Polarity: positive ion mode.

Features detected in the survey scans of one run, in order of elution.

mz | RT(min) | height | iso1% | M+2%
620.068 | 4.17 | 1.8e1 | - | -
901.183 | 4.18 | 1.9e1 | - | -
612.167 | 4.19 | 3.7e1 | - | -
181.049 | 4.19 | 6.8e1 | - | -
141.959 | 4.19 | 4.9e1 | - | -
700.369 | 4.19 | 3.0e1 | - | -
758.220 | 4.20 | 2.9e1 | - | -
577.166 | 4.21 | 2.8e1 | - | -
612.153 | 4.22 | 2.6e1 | - | -
610.277 | 4.23 | 5.9e1 | - | -
655.194 | 4.23 | 5.6e1 | 58 | -
113.963 | 4.23 | 3.8e1 | - | -
593.144 | 4.24 | 4.6e1 | - | -
757.224 | 4.24 | 4.3e1 | - | -
235.552 | 4.25 | 7.8e1 | - | -
141.961 | 4.25 | 5.6e1 | - | -
168.069 | 4.25 | 3.0e1 | - | -
237.192 | 4.26 | 7.6e1 | - | -
130.970 | 4.26 | 4.2e1 | - | -
617.155 | 4.28 | 6.8e1 | - | -
533.166 | 4.28 | 3.6e1 | - | -
1189.341 | 4.29 | 6.4e1 | - | -
1783.480 | 4.29 | 5.6e1 | 125 | -
617.142 | 4.29 | 5.1e1 | - | -
1060.514 | 4.29 | 3.0e1 | - | -
450.118 | 4.29 | 2.4e1 | - | -
261.061 | 4.29 | 2.1e1 | - | -
636.246 | 4.30 | 3.2e1 | - | -
1212.293 | 4.30 | 2.6e1 | - | -
317.070 | 4.31 | 4.7e1 | - | -
610.257 | 4.31 | 2.3e1 | - | -
279.170 | 4.32 | 6.7e1 | - | -
593.159 | 4.35 | 4.2e1 | - | -
158.962 | 4.35 | 7.8e1 | - | -
141.958 | 4.35 | 4.8e1 | - | -
130.967 | 4.35 | 4.0e1 | - | -
102.093 | 4.36 | 2.0e1 | - | -
137.061 | 4.37 | 1.6e1 | - | -
406.052 | 4.38 | 3.4e1 | - | -
578.154 | 4.38 | 2.4e1 | - | -
609.633 | 4.38 | 1.8e1 | - | -
1567.329 | 4.39 | 5.3e1 | - | -
337.059 | 4.39 | 4.5e1 | - | -
1566.291 | 4.39 | 3.0e1 | - | -
784.663 | 4.39 | 2.4e1 | - | -
664.080 | 4.40 | 3.0e1 | - | -
1543.424 | 4.41 | 7.0e1 | - | -
1381.383 | 4.41 | 4.5e1 | - | -
1434.303 | 4.41 | 3.1e1 | - | -
655.197 | 4.41 | 6.9e1 | - | -
801.178 | 4.41 | 4.8e1 | - | -
819.195 | 4.42 | 7.3e1 | - | -
1250.358 | 4.42 | 3.2e1 | - | -
1465.306 | 4.42 | 3.2e1 | - | -
657.178 | 4.42 | 2.4e1 | - | -
225.147 | 4.42 | 2.2e1 | - | -
843.140 | 4.42 | 1.6e1 | - | -
1303.275 | 4.43 | 7.4e1 | - | -
373.251 | 4.43 | 4.6e1 | - | -
559.044 | 4.43 | 2.3e1 | - | -
676.090 | 4.43 | 1.5e1 | - | -
785.194 | 4.44 | 4.4e1 | - | -
841.129 | 4.44 | 4.2e1 | - | -
177.055 | 4.45 | 1.7e1 | - | -
528.294 | 4.46 | 3.0e1 | - | -
804.425 | 4.46 | 2.8e1 | - | -
209.086 | 4.46 | 1.7e1 | - | -
566.165 | 4.47 | 2.3e1 | - | -
581.165 | 4.48 | 2.8e1 | - | -
737.754 | 4.48 | 2.5e1 | - | -
737.080 | 4.49 | 7.3e1 | - | -
611.165 | 4.50 | 6.6e1 | - | -
496.222 | 4.50 | 6.4e1 | - | -
360.225 | 4.50 | 2.4e1 | - | -
110.023 | 4.50 | 1.4e1 | - | -
802.239 | 4.51 | 5.9e1 | - | -
515.236 | 4.51 | 3.2e1 | - | -
127.041 | 4.51 | 2.2e1 | - | -
577.156 | 4.52 | 4.6e1 | - | -
318.183 | 4.52 | 2.7e1 | - | -
654.138 | 4.52 | 3.6e1 | - | -
772.363 | 4.52 | 1.5e1 | - | -
682.146 | 4.53 | 6.1e1 | - | -
716.153 | 4.53 | 3.2e1 | - | -
130.971 | 4.56 | 4.3e1 | - | -
111.984 | 4.57 | 1.8e1 | - | -
609.191 | 4.58 | 6.9e1 | - | -
158.965 | 4.59 | 7.7e1 | - | -
155.000 | 4.59 | 2.4e1 | - | -
111.020 | 4.61 | 4.5e1 | - | -
363.141 | 4.61 | 3.6e1 | - | -
112.015 | 4.62 | 2.5e1 | - | -
163.134 | 4.63 | 5.5e1 | - | -
596.161 | 4.63 | 4.3e1 | - | -
358.144 | 4.65 | 7.6e1 | - | -
340.082 | 4.65 | 5.3e1 | - | -
137.060 | 4.66 | 5.1e1 | - | -
609.188 | 4.68 | 7.3e1 | 38 | -
110.016 | 4.68 | 1.5e1 | - | -
148.052 | 4.69 | 2.2e1 | - | -
596.176 | 4.70 | 3.5e1 | - | -
115.968 | 4.70 | 1.8e1 | - | -
263.093 | 4.71 | 3.3e1 | - | -
102.091 | 4.71 | 3.1e1 | - | -
155.003 | 4.71 | 1.5e1 | - | -
754.263 | 4.72 | 3.5e1 | - | -
158.004 | 4.72 | 1.6e1 | - | -
735.904 | 4.73 | 4.2e1 | 29 | -
735.892 | 4.74 | 3.5e1 | - | -
448.108 | 4.74 | 2.4e1 | - | -
866.451 | 4.74 | 1.7e1 | - | -
699.083 | 4.75 | 1.6e1 | - | -
337.060 | 4.77 | 1.5e1 | - | -
113.966 | 4.79 | 5.7e1 | - | -
355.121 | 4.79 | 1.5e1 | - | -
186.958 | 4.80 | 3.3e1 | - | -
758.022 | 4.82 | 6.9e1 | 114 | -
857.153 | 4.84 | 3.0e1 | - | -
678.100 | 4.84 | 3.0e1 | - | -
855.138 | 4.85 | 7.7e1 | - | -
147.044 | 4.85 | 6.5e1 | - | -
815.214 | 4.85 | 2.2e1 | - | -
813.181 | 4.85 | 2.6e1 | - | -
209.156 | 4.85 | 2.1e1 | - | -
817.218 | 4.85 | 1.8e1 | - | -
177.055 | 4.86 | 6.6e1 | - | -
1541.428 | 4.86 | 6.3e1 | - | -
1542.453 | 4.87 | 5.4e1 | - | -
211.129 | 4.87 | 3.1e1 | - | -
1755.476 | 4.87 | 2.2e1 | - | -
1267.344 | 4.87 | 2.0e1 | - | -
1566.365 | 4.87 | 1.6e1 | - | -
777.319 | 4.88 | 1.8e1 | - | -
1594.324 | 4.89 | 3.9e1 | 103 | 72
648.072 | 4.89 | 3.4e1 | - | -
797.677 | 4.89 | 3.3e1 | 50 | -
827.142 | 4.89 | 2.8e1 | - | -
413.063 | 4.90 | 2.5e1 | - | -
509.139 | 4.92 | 6.0e1 | - | -
607.172 | 4.92 | 2.4e1 | - | -
366.210 | 4.94 | 3.2e1 | - | -
112.016 | 4.94 | 1.6e1 | - | -
207.064 | 4.96 | 6.0e1 | - | -
225.078 | 4.96 | 2.0e1 | - | -
177.052 | 4.96 | 3.2e1 | - | -
356.120 | 4.96 | 1.6e1 | - | -
182.190 | 4.97 | 7.5e1 | - | -
567.171 | 4.97 | 5.7e1 | - | -
128.952 | 4.98 | 5.3e1 | - | -
348.085 | 4.98 | 2.4e1 | - | -
348.074 | 4.99 | 2.1e1 | - | -
700.197 | 5.00 | 6.3e1 | - | -
130.966 | 5.00 | 6.0e1 | - | -
624.274 | 5.00 | 3.5e1 | - | -
111.988 | 5.00 | 1.7e1 | - | -
350.209 | 5.01 | 1.5e1 | - | -
510.231 | 5.01 | 7.2e1 | - | -
569.821 | 5.02 | 6.7e1 | - | -
819.410 | 5.02 | 1.6e1 | - | -
738.108 | 5.03 | 3.4e1 | - | -
111.985 | 5.03 | 1.6e1 | - | -
701.167 | 5.04 | 4.9e1 | - | -
561.166 | 5.05 | 1.9e1 | - | -
237.119 | 5.06 | 4.7e1 | - | -
311.131 | 5.07 | 1.9e1 | - | -
112.016 | 5.07 | 1.6e1 | - | -
347.074 | 5.10 | 6.0e1 | 28 | -
442.227 | 5.11 | 6.2e1 | - | -
127.039 | 5.11 | 4.6e1 | - | -
479.122 | 5.11 | 2.8e1 | - | -
552.251 | 5.12 | 5.1e1 | - | -
163.058 | 5.12 | 3.5e1 | - | -
186.959 | 5.12 | 3.3e1 | - | -
378.239 | 5.12 | 2.8e1 | - | -
456.240 | 5.12 | 2.3e1 | - | -
838.406 | 5.12 | 3.2e1 | - | -
358.267 | 5.12 | 3.1e1 | - | -
839.079 | 5.12 | 3.0e1 | - | -
115.969 | 5.13 | 2.1e1 | - | -
787.199 | 5.15 | 6.1e1 | - | -
594.270 | 5.15 | 4.9e1 | - | -
639.192 | 5.17 | 7.4e1 | - | -
799.173 | 5.17 | 6.0e1 | - | -
336.181 | 5.18 | 2.7e1 | - | -
315.232 | 5.19 | 2.9e1 | - | -
477.286 | 5.20 | 4.4e1 | - | -
497.140 | 5.20 | 3.7e1 | - | -
115.968 | 5.21 | 1.5e1 | - | -
433.111 | 5.22 | 4.7e1 | - | -
357.134 | 5.22 | 3.9e1 | - | -
786.212 | 5.22 | 1.7e1 | - | -
639.182 | 5.22 | 1.5e1 | - | -
191.143 | 5.23 | 3.0e1 | - | -
155.005 | 5.23 | 1.6e1 | - | -
263.975 | 5.23 | 4.0e1 | - | -
401.154 | 5.23 | 2.9e1 | - | -
416.272 | 5.23 | 2.3e1 | - | -
371.211 | 5.23 | 1.6e1 | - | -
105.035 | 5.24 | 4.3e1 | - | -
557.166 | 5.25 | 6.7e1 | - | -
720.208 | 5.25 | 2.3e1 | - | -
875.193 | 5.26 | 2.6e1 | - | -
111.983 | 5.27 | 1.6e1 | - | -
772.234 | 5.28 | 2.6e1 | - | -
588.078 | 5.29 | 7.8e1 | - | -
1531.312 | 5.29 | 5.6e1 | - | -
592.053 | 5.29 | 5.3e1 | - | -
1241.414 | 5.29 | 3.9e1 | - | -
741.199 | 5.29 | 2.4e1 | - | -
112.014 | 5.29 | 2.4e1 | - | -
766.288 | 5.29 | 2.1e1 | - | -
525.116 | 5.30 | 2.6e1 | - | -
1017.251 | 5.30 | 2.1e1 | - | -
546.040 | 5.30 | 1.7e1 | - | -
956.251 | 5.31 | 3.8e1 | - | -
330.074 | 5.31 | 3.1e1 | - | -
523.250 | 5.31 | 2.3e1 | - | -
469.049 | 5.33 | 2.3e1 | - | -
515.143 | 5.34 | 4.6e1 | - | -
948.463 | 5.34 | 2.0e1 | - | -
209.153 | 5.34 | 3.5e1 | - | -
409.172 | 5.34 | 2.1e1 | - | -
133.100 | 5.35 | 6.2e1 | - | -
155.000 | 5.35 | 1.5e1 | - | -
137.099 | 5.36 | 2.0e1 | - | -
201.006 | 5.38 | 1.8e1 | - | -
835.256 | 5.39 | 5.2e1 | - | -
141.960 | 5.40 | 7.0e1 | - | -
835.270 | 5.40 | 4.4e1 | - | -
186.961 | 5.42 | 3.6e1 | - | -
520.227 | 5.42 | 3.2e1 | - | -
776.227 | 5.45 | 2.2e1 | - | -
113.967 | 5.45 | 5.6e1 | - | -
113.965 | 5.46 | 7.1e1 | - | -
659.204 | 5.47 | 7.1e1 | - | -
128.951 | 5.48 | 4.8e1 | - | -
111.984 | 5.49 | 2.0e1 | - | -
154.998 | 5.50 | 2.4e1 | - | -
179.145 | 5.50 | 1.7e1 | - | -
963.286 | 5.51 | 2.7e1 | - | -
331.085 | 5.52 | 7.2e1 | 23 | -
775.183 | 5.52 | 3.4e1 | - | -
491.126 | 5.52 | 2.4e1 | - | -
169.978 | 5.52 | 1.5e1 | - | -
765.190 | 5.53 | 2.0e1 | - | -
836.267 | 5.55 | 2.3e1 | - | -
823.230 | 5.55 | 2.2e1 | - | -
715.196 | 5.56 | 7.3e1 | 36 | -
802.238 | 5.56 | 3.4e1 | - | -
556.166 | 5.56 | 1.5e1 | - | -
182.983 | 5.57 | 1.8e1 | - | -
186.958 | 5.58 | 2.6e1 | - | -
110.018 | 5.62 | 1.9e1 | - | -
171.989 | 5.63 | 1.5e1 | - | -
720.222 | 5.65 | 3.6e1 | - | -
771.233 | 5.67 | 4.9e1 | - | -
102.091 | 5.67 | 2.7e1 | - | -
141.960 | 5.68 | 7.3e1 | - | -
787.218 | 5.68 | 1.9e1 | - | -
659.160 | 5.70 | 6.5e1 | - | -
186.959 | 5.70 | 4.2e1 | - | -
111.985 | 5.72 | 1.7e1 | - | -
711.203 | 5.72 | 1.6e1 | - | -
579.139 | 5.73 | 7.3e1 | - | -
493.141 | 5.73 | 3.9e1 | - | -
130.967 | 5.76 | 5.8e1 | - | -
458.726 | 5.76 | 1.7e1 | - | -
113.966 | 5.78 | 5.6e1 | - | -
331.086 | 5.79 | 3.5e1 | - | -
666.217 | 5.79 | 2.4e1 | - | -
102.091 | 5.79 | 2.1e1 | - | -
595.312 | 5.79 | 2.0e1 | - | -
613.305 | 5.79 | 2.0e1 | - | -
110.018 | 5.79 | 1.8e1 | - | -
154.998 | 5.80 | 3.1e1 | - | -
128.952 | 5.81 | 5.3e1 | - | -
128.949 | 5.82 | 5.2e1 | - | -
719.215 | 5.83 | 4.7e1 | - | -
759.211 | 5.83 | 4.1e1 | - | -
113.964 | 5.84 | 7.6e1 | - | -
165.025 | 5.85 | 1.7e1 | - | -
102.088 | 5.85 | 1.7e1 | - | -
210.024 | 5.86 | 2.5e1 | - | -
831.236 | 5.89 | 2.1e1 | - | -
329.982 | 5.90 | 6.7e1 | - | -
139.038 | 5.90 | 6.1e1 | - | -
237.956 | 5.90 | 6.0e1 | - | -
775.203 | 5.90 | 3.6e1 | - | -
112.016 | 5.90 | 3.1e1 | - | -
689.213 | 5.93 | 3.7e1 | - | -
358.143 | 5.94 | 3.5e1 | - | -
687.190 | 5.97 | 2.2e1 | - | -
114.970 | 5.97 | 1.4e1 | - | -
169.977 | 5.99 | 1.9e1 | - | -
925.333 | 5.99 | 1.5e1 | - | -
139.988 | 6.02 | 1.5e1 | - | -
128.952 | 6.05 | 5.4e1 | - | -
112.017 | 6.06 | 2.9e1 | - | -
659.202 | 6.09 | 6.4e1 | - | -
671.199 | 6.11 | 3.5e1 | 46 | -
527.159 | 6.11 | 3.1e1 | - | -
102.093 | 6.11 | 2.6e1 | - | -
128.955 | 6.12 | 5.6e1 | - | -
629.130 | 6.12 | 5.5e1 | - | -
154.995 | 6.12 | 2.9e1 | - | -
111.981 | 6.13 | 1.9e1 | - | -
630.160 | 6.14 | 2.2e1 | - | -
169.973 | 6.16 | 1.8e1 | - | -
779.247 | 6.17 | 1.5e1 | - | -
182.983 | 6.18 | 1.7e1 | - | -
110.017 | 6.20 | 2.3e1 | - | -
342.314 | 6.24 | 2.3e1 | - | -
115.966 | 6.24 | 2.0e1 | - | -
111.984 | 6.27 | 2.9e1 | - | -
316.159 | 6.27 | 2.6e1 | - | -
690.203 | 6.27 | 2.5e1 | - | -
801.230 | 6.27 | 2.3e1 | - | -
287.053 | 6.27 | 1.9e1 | - | -
128.951 | 6.27 | 4.5e1 | - | -
689.215 | 6.28 | 7.0e1 | - | -
186.959 | 6.28 | 4.0e1 | - | -
331.088 | 6.29 | 2.4e1 | - | -
399.202 | 6.31 | 4.2e1 | - | -
179.142 | 6.32 | 7.7e1 | - | -
394.240 | 6.32 | 1.6e1 | - | -
613.161 | 6.32 | 3.4e1 | - | -
197.153 | 6.32 | 3.2e1 | - | -
714.299 | 6.32 | 2.7e1 | - | -
215.166 | 6.32 | 2.0e1 | - | -
169.983 | 6.32 | 1.6e1 | - | -
481.318 | 6.33 | 5.1e1 | - | -
161.133 | 6.33 | 3.2e1 | - | -
257.230 | 6.33 | 2.3e1 | - | -
115.960 | 6.33 | 1.5e1 | - | -
102.091 | 6.34 | 2.5e1 | - | -
301.259 | 6.35 | 4.1e1 | - | -
669.191 | 6.36 | 4.6e1 | - | -
442.272 | 6.37 | 1.5e1 | - | -
779.236 | 6.39 | 5.4e1 | - | -
177.055 | 6.39 | 5.2e1 | - | -
807.694 | 6.39 | 3.9e1 | 107 | -
255.209 | 6.39 | 3.8e1 | - | -
1539.452 | 6.39 | 3.6e1 | - | -
418.079 | 6.39 | 3.4e1 | - | -
858.283 | 6.39 | 3.1e1 | - | -
834.181 | 6.39 | 1.5e1 | - | -
824.294 | 6.40 | 7.4e1 | - | -
810.276 | 6.40 | 6.9e1 | 38 | -
879.142 | 6.40 | 2.4e1 | - | -
574.178 | 6.40 | 2.2e1 | - | -
818.186 | 6.40 | 2.1e1 | - | -
760.228 | 6.41 | 3.3e1 | - | -
600.326 | 6.41 | 1.7e1 | - | -
762.981 | 6.41 | 1.7e1 | - | -
806.208 | 6.42 | 5.3e1 | - | -
817.195 | 6.42 | 4.6e1 | - | -
1579.462 | 6.42 | 4.4e1 | 89 | -
1574.486 | 6.42 | 3.4e1 | 99 | -
799.253 | 6.42 | 2.3e1 | - | -
1335.409 | 6.42 | 1.8e1 | - | -
832.157 | 6.43 | 4.5e1 | - | -
112.016 | 6.43 | 3.5e1 | - | -
321.182 | 6.45 | 1.9e1 | - | -
729.205 | 6.46 | 6.9e1 | 43 | -
169.980 | 6.46 | 1.6e1 | - | -
419.100 | 6.49 | 5.6e1 | - | -
405.119 | 6.49 | 2.5e1 | - | -
128.952 | 6.51 | 5.7e1 | - | -
201.008 | 6.54 | 1.5e1 | - | -
100.508 | 6.56 | 1.8e1 | - | -
159.967 | 6.60 | 1.7e1 | - | -
102.092 | 6.60 | 2.0e1 | - | -
315.234 | 6.61 | 4.0e1 | - | -
154.997 | 6.62 | 2.8e1 | - | -
800.289 | 6.62 | 2.5e1 | - | -
184.986 | 6.62 | 1.8e1 | - | -
158.003 | 6.62 | 1.5e1 | - | -
764.411 | 6.65 | 1.7e1 | - | -
171.995 | 6.65 | 2.1e1 | - | -
112.959 | 6.65 | 1.5e1 | - | -
114.972 | 6.65 | 1.5e1 | - | -
169.978 | 6.67 | 1.7e1 | - | -
130.967 | 6.68 | 6.6e1 | - | -
128.953 | 6.71 | 6.4e1 | - | -
557.170 | 6.72 | 3.4e1 | - | -
111.982 | 6.74 | 2.7e1 | - | -
838.271 | 6.75 | 2.2e1 | - | -
154.998 | 6.76 | 3.3e1 | - | -
821.226 | 6.76 | 2.1e1 | - | -
186.958 | 6.77 | 5.4e1 | - | -
557.162 | 6.77 | 4.3e1 | - | -
102.094 | 6.78 | 2.0e1 | - | -
838.289 | 6.78 | 1.8e1 | - | -
110.020 | 6.79 | 2.3e1 | - | -
182.982 | 6.81 | 2.8e1 | - | -
182.979 | 6.84 | 1.8e1 | - | -
110.018 | 6.86 | 2.7e1 | - | -
169.980 | 6.86 | 1.9e1 | - | -
158.004 | 6.86 | 1.5e1 | - | -
102.089 | 6.87 | 1.9e1 | - | -
